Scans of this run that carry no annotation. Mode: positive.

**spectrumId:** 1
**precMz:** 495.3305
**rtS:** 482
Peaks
131.067 -- 8
169.192 -- 10
232.127 -- 11
240.195 -- 9
284.914 -- 9
367.278 -- 8
397.329 -- 10
474.038 -- 8
476.370 -- 9
479.395 -- 8
493.308 -- 8
493.354 -- 9
493.393 -- 8
495.332 -- 100
//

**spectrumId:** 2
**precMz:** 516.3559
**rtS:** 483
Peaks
90.976 -- 47
125.127 -- 50
133.089 -- 46
151.096 -- 46
169.924 -- 43
184.889 -- 48
195.126 -- 68
245.137 -- 83
293.201 -- 67
390.264 -- 75
411.271 -- 45
419.372 -- 100
474.133 -- 45
484.365 -- 44
//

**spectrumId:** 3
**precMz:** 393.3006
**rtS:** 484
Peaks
117.056 -- 17
158.961 -- 17
172.116 -- 11
173.118 -- 15
204.084 -- 17
240.848 -- 16
302.841 -- 17
327.220 -- 15
337.283 -- 16
340.184 -- 21
365.201 -- 18
377.285 -- 11
391.286 -- 22
393.296 -- 100
//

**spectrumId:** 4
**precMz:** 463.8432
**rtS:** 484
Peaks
115.110 -- 50
127.148 -- 44
134.021 -- 53
173.154 -- 68
183.211 -- 47
214.156 -- 100
231.193 -- 66
251.187 -- 43
252.146 -- 62
272.195 -- 43
272.708 -- 51
327.231 -- 49
366.303 -- 52
395.224 -- 54
//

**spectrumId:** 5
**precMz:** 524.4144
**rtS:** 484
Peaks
127.150 -- 38
133.085 -- 90
184.883 -- 35
243.127 -- 36
365.280 -- 52
373.326 -- 44
385.995 -- 36
458.768 -- 49
479.464 -- 66
480.401 -- 35
507.419 -- 54
508.273 -- 35
522.352 -- 51
524.414 -- 100
//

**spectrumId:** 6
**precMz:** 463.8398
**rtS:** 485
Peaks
99.078 -- 50
112.934 -- 42
115.111 -- 90
117.091 -- 100
158.964 -- 39
173.157 -- 61
185.134 -- 46
186.126 -- 44
191.163 -- 40
231.207 -- 42
243.174 -- 43
260.853 -- 46
270.220 -- 37
311.211 -- 51
//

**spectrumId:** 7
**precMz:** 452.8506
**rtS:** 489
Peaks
101.097 -- 27
115.110 -- 90
117.094 -- 43
134.093 -- 30
146.131 -- 31
173.155 -- 100
186.129 -- 24
203.162 -- 27
232.181 -- 30
289.239 -- 36
291.217 -- 47
327.764 -- 24
385.894 -- 27
407.293 -- 26
//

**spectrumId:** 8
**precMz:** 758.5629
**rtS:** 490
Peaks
130.158 -- 22
173.152 -- 49
215.161 -- 19
272.191 -- 20
339.242 -- 19
359.841 -- 19
414.915 -- 19
507.337 -- 19
753.920 -- 19
755.065 -- 36
755.546 -- 31
756.517 -- 39
757.031 -- 100
758.562 -- 36
//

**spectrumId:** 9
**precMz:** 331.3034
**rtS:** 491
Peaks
101.053 -- 50
105.032 -- 38
117.078 -- 34
135.029 -- 43
149.058 -- 78
162.911 -- 48
169.086 -- 45
177.130 -- 38
201.976 -- 44
226.971 -- 14
273.150 -- 19
313.287 -- 29
314.290 -- 66
331.303 -- 100
//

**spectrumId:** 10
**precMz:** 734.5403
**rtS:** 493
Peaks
115.116 -- 37
116.116 -- 60
117.093 -- 45
135.110 -- 42
173.156 -- 89
174.158 -- 100
175.147 -- 39
233.173 -- 31
263.863 -- 35
336.928 -- 33
381.016 -- 34
397.293 -- 31
433.791 -- 37
657.535 -- 30
//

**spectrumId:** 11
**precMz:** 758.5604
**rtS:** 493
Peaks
115.114 -- 74
116.114 -- 35
214.160 -- 37
390.814 -- 35
560.789 -- 43
631.705 -- 37
661.481 -- 100
662.501 -- 38
754.558 -- 81
755.547 -- 75
756.061 -- 38
756.532 -- 52
757.023 -- 97
758.558 -- 52
//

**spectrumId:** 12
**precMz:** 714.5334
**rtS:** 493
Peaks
89.064 -- 31
127.153 -- 31
139.142 -- 24
184.902 -- 30
204.064 -- 28
205.104 -- 31
249.134 -- 31
286.833 -- 24
311.270 -- 22
322.834 -- 23
447.159 -- 33
617.457 -- 67
668.818 -- 23
714.533 -- 100
//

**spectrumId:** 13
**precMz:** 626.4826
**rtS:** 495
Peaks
95.089 -- 30
100.118 -- 27
147.000 -- 26
147.096 -- 31
227.013 -- 40
249.137 -- 36
271.256 -- 25
300.300 -- 29
308.890 -- 26
489.216 -- 32
493.742 -- 30
555.717 -- 31
620.435 -- 35
626.490 -- 100
//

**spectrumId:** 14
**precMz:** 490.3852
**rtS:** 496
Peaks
115.110 -- 60
117.041 -- 35
117.093 -- 57
172.854 -- 35
173.156 -- 100
174.156 -- 33
175.130 -- 48
191.158 -- 34
214.158 -- 71
215.152 -- 36
231.199 -- 79
233.177 -- 62
299.237 -- 36
484.352 -- 36
//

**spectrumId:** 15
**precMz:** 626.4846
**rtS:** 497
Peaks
113.128 -- 33
133.086 -- 45
148.982 -- 30
161.127 -- 36
169.197 -- 32
177.113 -- 46
257.177 -- 29
278.880 -- 30
319.301 -- 30
406.259 -- 35
493.870 -- 31
544.801 -- 39
558.824 -- 31
626.487 -- 100
//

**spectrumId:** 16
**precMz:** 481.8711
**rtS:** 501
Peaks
115.080 -- 16
115.111 -- 100
117.090 -- 72
173.154 -- 98
174.158 -- 29
175.131 -- 68
184.893 -- 15
231.196 -- 37
233.174 -- 30
249.205 -- 19
289.238 -- 20
291.216 -- 22
349.260 -- 14
405.315 -- 13
//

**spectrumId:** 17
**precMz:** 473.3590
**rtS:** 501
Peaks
101.097 -- 51
115.107 -- 87
117.089 -- 100
153.001 -- 45
158.969 -- 53
164.032 -- 50
173.151 -- 92
174.157 -- 50
175.138 -- 54
256.240 -- 45
291.214 -- 41
356.827 -- 50
378.986 -- 49
406.860 -- 61
//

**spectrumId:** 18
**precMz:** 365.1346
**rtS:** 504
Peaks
140.091 -- 10
149.029 -- 68
184.887 -- 93
184.983 -- 92
217.072 -- 100
252.904 -- 83
253.185 -- 32
296.882 -- 55
300.810 -- 88
320.872 -- 22
322.823 -- 37
//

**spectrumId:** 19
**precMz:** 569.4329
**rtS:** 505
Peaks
99.079 -- 100
107.970 -- 53
117.093 -- 56
133.086 -- 56
157.126 -- 96
204.166 -- 95
206.145 -- 61
215.169 -- 95
224.172 -- 62
290.732 -- 57
293.205 -- 92
300.231 -- 54
306.888 -- 54
465.335 -- 53
//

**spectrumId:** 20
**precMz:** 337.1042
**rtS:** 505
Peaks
139.076 -- 47
206.871 -- 50
244.844 -- 41
293.293 -- 37
311.955 -- 30
335.298 -- 65
337.103 -- 100
//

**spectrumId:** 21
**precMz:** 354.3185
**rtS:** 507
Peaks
113.134 -- 37
153.094 -- 50
175.992 -- 34
207.048 -- 37
218.204 -- 34
236.888 -- 37
254.826 -- 45
284.907 -- 33
285.807 -- 45
321.203 -- 33
331.302 -- 100
332.299 -- 35
332.869 -- 78
354.314 -- 71
//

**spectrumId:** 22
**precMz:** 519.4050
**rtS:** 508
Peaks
97.102 -- 30
102.029 -- 30
115.110 -- 81
117.091 -- 100
173.153 -- 79
183.117 -- 30
214.150 -- 61
227.198 -- 49
231.231 -- 37
269.717 -- 29
272.198 -- 61
281.245 -- 47
299.718 -- 29
511.905 -- 33
//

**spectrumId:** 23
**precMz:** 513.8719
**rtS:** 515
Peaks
81.030 -- 22
115.112 -- 100
116.114 -- 45
117.091 -- 61
118.096 -- 26
137.106 -- 17
173.154 -- 78
175.134 -- 56
185.140 -- 38
214.155 -- 23
231.198 -- 62
233.202 -- 23
289.234 -- 20
291.215 -- 18
//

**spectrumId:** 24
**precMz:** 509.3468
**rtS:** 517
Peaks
108.088 -- 27
115.110 -- 100
117.094 -- 46
117.114 -- 32
137.104 -- 53
140.069 -- 25
173.156 -- 60
175.157 -- 25
177.114 -- 32
217.177 -- 23
231.196 -- 36
249.206 -- 24
305.232 -- 24
509.344 -- 81
//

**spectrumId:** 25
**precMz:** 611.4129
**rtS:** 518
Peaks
103.073 -- 35
140.069 -- 33
184.888 -- 65
218.024 -- 29
256.966 -- 36
274.880 -- 32
327.760 -- 29
328.808 -- 32
371.897 -- 44
385.780 -- 33
400.807 -- 31
478.745 -- 29
596.758 -- 38
611.409 -- 100
//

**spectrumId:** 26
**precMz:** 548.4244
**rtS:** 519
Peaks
80.054 -- 30
99.080 -- 27
115.113 -- 78
173.156 -- 100
175.132 -- 39
186.139 -- 33
231.194 -- 34
233.176 -- 43
270.220 -- 41
298.736 -- 52
307.249 -- 28
365.287 -- 31
539.910 -- 47
540.410 -- 33
//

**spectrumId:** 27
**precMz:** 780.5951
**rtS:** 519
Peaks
101.100 -- 36
115.112 -- 49
117.090 -- 52
173.154 -- 79
175.136 -- 26
249.210 -- 25
270.214 -- 42
283.172 -- 26
284.820 -- 44
298.738 -- 41
445.326 -- 26
712.534 -- 25
772.569 -- 72
780.584 -- 100
//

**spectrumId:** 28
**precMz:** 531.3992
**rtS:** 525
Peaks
101.095 -- 33
115.110 -- 57
115.129 -- 43
117.091 -- 100
133.086 -- 32
135.106 -- 38
137.114 -- 31
173.151 -- 43
205.158 -- 44
226.950 -- 45
233.174 -- 70
258.195 -- 32
333.260 -- 32
529.375 -- 38
//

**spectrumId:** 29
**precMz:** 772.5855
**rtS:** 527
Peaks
101.109 -- 33
115.112 -- 100
117.099 -- 31
173.154 -- 95
214.179 -- 42
249.209 -- 30
269.715 -- 35
298.741 -- 42
313.195 -- 30
328.275 -- 33
342.774 -- 30
414.825 -- 33
424.325 -- 33
723.941 -- 33
//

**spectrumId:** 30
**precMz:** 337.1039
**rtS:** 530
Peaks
130.022 -- 9
135.163 -- 17
151.094 -- 75
251.026 -- 100
285.045 -- 9
316.133 -- 61
326.918 -- 62
337.101 -- 46
//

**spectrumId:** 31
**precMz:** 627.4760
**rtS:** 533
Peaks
81.073 -- 68
157.125 -- 63
166.059 -- 47
225.849 -- 48
233.185 -- 100
291.220 -- 51
293.127 -- 49
331.217 -- 53
384.302 -- 50
419.108 -- 54
423.114 -- 54
456.332 -- 59
618.278 -- 48
619.453 -- 59
//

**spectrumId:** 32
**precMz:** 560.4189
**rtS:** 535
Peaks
97.997 -- 42
101.096 -- 46
115.110 -- 46
116.115 -- 40
117.092 -- 100
133.084 -- 39
145.128 -- 46
173.154 -- 89
175.137 -- 76
251.177 -- 45
292.218 -- 44
403.243 -- 42
416.885 -- 40
423.720 -- 39
//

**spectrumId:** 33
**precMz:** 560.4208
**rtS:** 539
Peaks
101.096 -- 53
115.112 -- 34
117.092 -- 100
145.121 -- 34
157.120 -- 35
173.155 -- 43
175.133 -- 81
206.162 -- 39
234.180 -- 39
256.951 -- 39
262.893 -- 35
353.280 -- 39
407.298 -- 44
422.052 -- 39
//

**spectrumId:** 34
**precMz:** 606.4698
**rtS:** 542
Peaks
99.078 -- 42
115.075 -- 32
115.110 -- 87
117.089 -- 46
173.155 -- 49
233.176 -- 100
234.183 -- 35
241.200 -- 35
269.720 -- 35
284.810 -- 47
298.264 -- 42
298.740 -- 69
347.282 -- 49
597.964 -- 43
//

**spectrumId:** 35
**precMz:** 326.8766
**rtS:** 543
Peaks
90.976 -- 100
118.084 -- 30
121.992 -- 32
132.985 -- 37
156.992 -- 37
158.964 -- 55
192.868 -- 49
218.918 -- 27
226.946 -- 31
243.882 -- 36
268.843 -- 30
309.232 -- 32
316.207 -- 28
320.836 -- 42
//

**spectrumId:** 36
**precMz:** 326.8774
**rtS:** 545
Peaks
90.976 -- 100
98.962 -- 49
116.966 -- 51
120.982 -- 37
158.963 -- 42
162.905 -- 38
207.165 -- 45
209.127 -- 39
232.921 -- 44
235.894 -- 39
263.889 -- 29
279.903 -- 30
284.813 -- 40
309.977 -- 25
//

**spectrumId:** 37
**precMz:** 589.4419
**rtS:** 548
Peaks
99.086 -- 33
101.105 -- 37
115.046 -- 37
115.113 -- 54
117.089 -- 100
133.086 -- 38
174.165 -- 36
175.132 -- 66
195.149 -- 53
249.225 -- 39
261.209 -- 56
291.217 -- 49
347.786 -- 37
438.749 -- 37
//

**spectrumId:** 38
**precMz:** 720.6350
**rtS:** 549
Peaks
115.112 -- 31
255.238 -- 51
267.096 -- 31
283.264 -- 100
284.265 -- 65
284.813 -- 27
320.873 -- 29
383.181 -- 28
547.640 -- 27
553.106 -- 29
606.506 -- 29
611.933 -- 48
628.887 -- 27
720.630 -- 54
//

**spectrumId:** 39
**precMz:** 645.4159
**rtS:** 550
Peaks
90.980 -- 34
97.108 -- 33
98.984 -- 33
227.954 -- 31
267.223 -- 32
310.290 -- 38
431.336 -- 30
611.421 -- 100
611.926 -- 93
612.428 -- 43
625.924 -- 65
637.686 -- 36
642.474 -- 33
643.502 -- 30
//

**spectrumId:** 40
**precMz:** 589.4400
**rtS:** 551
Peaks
97.066 -- 39
115.111 -- 100
115.133 -- 45
117.093 -- 62
137.107 -- 40
173.152 -- 58
173.179 -- 40
175.138 -- 71
216.919 -- 56
233.174 -- 99
275.059 -- 41
351.832 -- 38
389.291 -- 51
587.556 -- 50
//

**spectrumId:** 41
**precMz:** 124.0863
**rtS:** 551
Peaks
102.904 -- 14
105.028 -- 11
124.088 -- 100
//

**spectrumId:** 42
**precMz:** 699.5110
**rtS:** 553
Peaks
115.111 -- 45
158.965 -- 45
173.153 -- 48
206.973 -- 45
228.200 -- 59
241.190 -- 54
246.027 -- 48
327.754 -- 52
381.252 -- 45
385.803 -- 53
445.327 -- 47
481.367 -- 46
485.773 -- 66
699.508 -- 100
//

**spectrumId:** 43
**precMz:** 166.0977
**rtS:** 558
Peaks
124.087 -- 52
166.095 -- 100
//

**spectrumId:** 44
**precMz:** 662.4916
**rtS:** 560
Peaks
115.112 -- 100
175.154 -- 70
200.955 -- 54
232.848 -- 67
243.175 -- 58
252.189 -- 69
267.183 -- 60
301.220 -- 62
356.789 -- 78
405.309 -- 56
405.781 -- 57
592.843 -- 56
627.470 -- 56
662.488 -- 66
//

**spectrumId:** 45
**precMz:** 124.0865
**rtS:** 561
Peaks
119.106 -- 9
124.087 -- 100
//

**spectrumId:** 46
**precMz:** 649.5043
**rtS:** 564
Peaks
115.110 -- 77
117.093 -- 40
158.967 -- 39
173.155 -- 100
174.167 -- 39
231.195 -- 67
233.170 -- 53
234.907 -- 47
251.168 -- 40
264.843 -- 74
287.838 -- 47
406.327 -- 41
412.853 -- 41
642.489 -- 43
//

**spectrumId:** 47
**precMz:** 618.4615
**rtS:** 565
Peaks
115.077 -- 30
118.096 -- 30
123.941 -- 32
134.084 -- 38
151.150 -- 32
173.156 -- 100
175.135 -- 36
176.145 -- 32
231.195 -- 29
233.176 -- 32
280.899 -- 29
282.825 -- 32
292.220 -- 31
527.733 -- 30
//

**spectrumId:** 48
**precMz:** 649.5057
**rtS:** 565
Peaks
115.113 -- 65
117.093 -- 52
142.940 -- 44
164.921 -- 43
174.157 -- 50
184.886 -- 45
185.132 -- 46
232.910 -- 100
252.162 -- 41
285.818 -- 43
375.777 -- 43
582.784 -- 55
646.936 -- 43
649.497 -- 66
//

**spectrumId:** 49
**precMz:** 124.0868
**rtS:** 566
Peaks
122.971 -- 8
123.092 -- 14
123.965 -- 13
124.037 -- 20
124.088 -- 100
//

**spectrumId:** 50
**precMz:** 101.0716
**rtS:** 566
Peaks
101.070 -- 100
//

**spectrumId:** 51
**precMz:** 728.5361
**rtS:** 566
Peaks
117.093 -- 40
129.090 -- 37
147.115 -- 47
158.021 -- 43
175.139 -- 46
189.154 -- 41
200.961 -- 40
227.007 -- 41
243.177 -- 39
468.700 -- 38
633.032 -- 37
639.445 -- 46
641.437 -- 51
728.530 -- 100
//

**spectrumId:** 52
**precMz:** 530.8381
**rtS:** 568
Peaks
116.127 -- 34
117.092 -- 35
158.964 -- 69
180.870 -- 36
190.906 -- 33
214.153 -- 53
226.953 -- 100
233.176 -- 33
260.876 -- 33
264.853 -- 32
342.774 -- 31
362.923 -- 50
414.790 -- 30
527.290 -- 31
//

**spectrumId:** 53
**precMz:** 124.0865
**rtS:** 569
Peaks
81.796 -- 9
81.949 -- 11
105.177 -- 11
113.640 -- 13
113.821 -- 8
124.089 -- 100
//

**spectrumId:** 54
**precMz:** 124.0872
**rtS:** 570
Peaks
105.963 -- 8
124.088 -- 100
//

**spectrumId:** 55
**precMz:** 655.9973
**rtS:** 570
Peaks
101.097 -- 49
115.115 -- 40
117.092 -- 61
117.110 -- 44
173.156 -- 100
175.132 -- 53
176.135 -- 48
214.159 -- 38
231.202 -- 71
243.171 -- 71
299.244 -- 41
351.835 -- 43
352.794 -- 44
601.435 -- 40
//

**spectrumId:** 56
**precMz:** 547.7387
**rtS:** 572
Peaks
101.075 -- 44
115.110 -- 71
117.093 -- 84
173.154 -- 92
186.123 -- 49
216.920 -- 100
230.926 -- 46
231.193 -- 55
244.173 -- 46
286.093 -- 53
305.205 -- 49
308.897 -- 45
328.268 -- 51
409.764 -- 58
//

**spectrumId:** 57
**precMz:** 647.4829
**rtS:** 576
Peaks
115.080 -- 48
115.112 -- 100
173.161 -- 62
223.201 -- 50
225.876 -- 45
231.198 -- 48
233.174 -- 73
267.060 -- 51
315.306 -- 54
348.814 -- 46
411.194 -- 51
442.870 -- 48
446.772 -- 46
512.881 -- 46
//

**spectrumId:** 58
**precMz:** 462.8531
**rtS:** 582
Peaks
85.103 -- 50
90.977 -- 45
158.963 -- 90
200.956 -- 47
221.026 -- 51
224.909 -- 49
226.953 -- 100
227.945 -- 53
260.936 -- 47
295.092 -- 52
326.875 -- 45
350.795 -- 46
373.225 -- 46
460.779 -- 48
//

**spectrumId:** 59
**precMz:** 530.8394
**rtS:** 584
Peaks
158.964 -- 72
158.994 -- 32
162.009 -- 27
177.125 -- 27
184.894 -- 35
226.955 -- 100
266.849 -- 25
292.840 -- 48
296.040 -- 29
362.925 -- 27
365.098 -- 26
414.777 -- 31
436.774 -- 27
438.820 -- 25
//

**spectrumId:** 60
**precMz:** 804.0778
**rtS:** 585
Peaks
76.075 -- 24
115.114 -- 52
117.094 -- 25
173.153 -- 100
175.132 -- 59
226.952 -- 33
231.194 -- 56
233.176 -- 53
269.717 -- 45
272.195 -- 25
285.817 -- 24
328.268 -- 41
634.842 -- 24
800.079 -- 25
//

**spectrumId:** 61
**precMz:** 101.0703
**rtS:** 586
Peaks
81.559 -- 19
101.073 -- 100
//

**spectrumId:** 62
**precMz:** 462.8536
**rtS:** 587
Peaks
90.977 -- 54
108.987 -- 53
112.048 -- 55
127.151 -- 45
128.147 -- 50
189.025 -- 46
226.951 -- 77
227.243 -- 41
227.957 -- 100
269.084 -- 52
284.800 -- 42
296.869 -- 45
337.104 -- 52
352.204 -- 55
//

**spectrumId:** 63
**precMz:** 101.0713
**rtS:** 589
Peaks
101.070 -- 100
101.311 -- 10
//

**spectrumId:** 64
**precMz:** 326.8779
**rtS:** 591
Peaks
90.978 -- 100
105.083 -- 26
107.966 -- 35
120.986 -- 29
158.965 -- 94
208.917 -- 32
231.020 -- 28
241.098 -- 19
252.828 -- 27
261.897 -- 19
269.173 -- 36
293.212 -- 23
304.691 -- 28
309.208 -- 26
//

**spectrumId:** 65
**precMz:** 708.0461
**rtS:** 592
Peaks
80.948 -- 23
99.079 -- 22
117.091 -- 31
173.153 -- 28
174.153 -- 21
214.150 -- 24
231.222 -- 21
336.298 -- 21
352.798 -- 21
607.398 -- 22
704.699 -- 21
705.462 -- 20
706.469 -- 100
708.046 -- 48
//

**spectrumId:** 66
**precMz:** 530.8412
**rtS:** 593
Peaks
90.975 -- 29
130.169 -- 34
158.965 -- 52
184.889 -- 27
200.962 -- 30
212.910 -- 24
226.952 -- 100
227.960 -- 29
242.852 -- 42
284.814 -- 26
364.772 -- 29
406.832 -- 24
482.778 -- 22
485.109 -- 21
//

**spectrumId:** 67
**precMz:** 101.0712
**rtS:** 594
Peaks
100.512 -- 47
101.071 -- 100
101.147 -- 14
//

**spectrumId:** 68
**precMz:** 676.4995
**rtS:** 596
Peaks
115.113 -- 67
117.093 -- 38
173.154 -- 100
208.065 -- 40
226.949 -- 47
235.193 -- 40
241.200 -- 36
243.956 -- 37
270.976 -- 62
271.195 -- 48
323.767 -- 48
404.916 -- 46
517.426 -- 38
536.914 -- 43
//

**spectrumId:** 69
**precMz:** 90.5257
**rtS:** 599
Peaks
79.017 -- 73
87.003 -- 15
88.022 -- 100
88.966 -- 10
//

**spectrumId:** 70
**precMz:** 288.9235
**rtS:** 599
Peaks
108.067 -- 38
174.895 -- 36
201.192 -- 44
203.879 -- 41
210.936 -- 35
220.904 -- 36
227.906 -- 36
231.904 -- 42
248.897 -- 33
248.921 -- 44
263.886 -- 34
266.913 -- 100
276.902 -- 36
283.905 -- 46
//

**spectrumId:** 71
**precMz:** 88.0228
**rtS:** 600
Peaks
79.021 -- 46
86.004 -- 48
88.021 -- 100
//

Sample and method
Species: Homo sapiens
Acquired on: maXis
Clinical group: healthy
Method: C18 positive ESI, maXis Q-TOF
Time: week 9
Material: skin swab, Armpit
Treatment: personal products resumed
Dataset: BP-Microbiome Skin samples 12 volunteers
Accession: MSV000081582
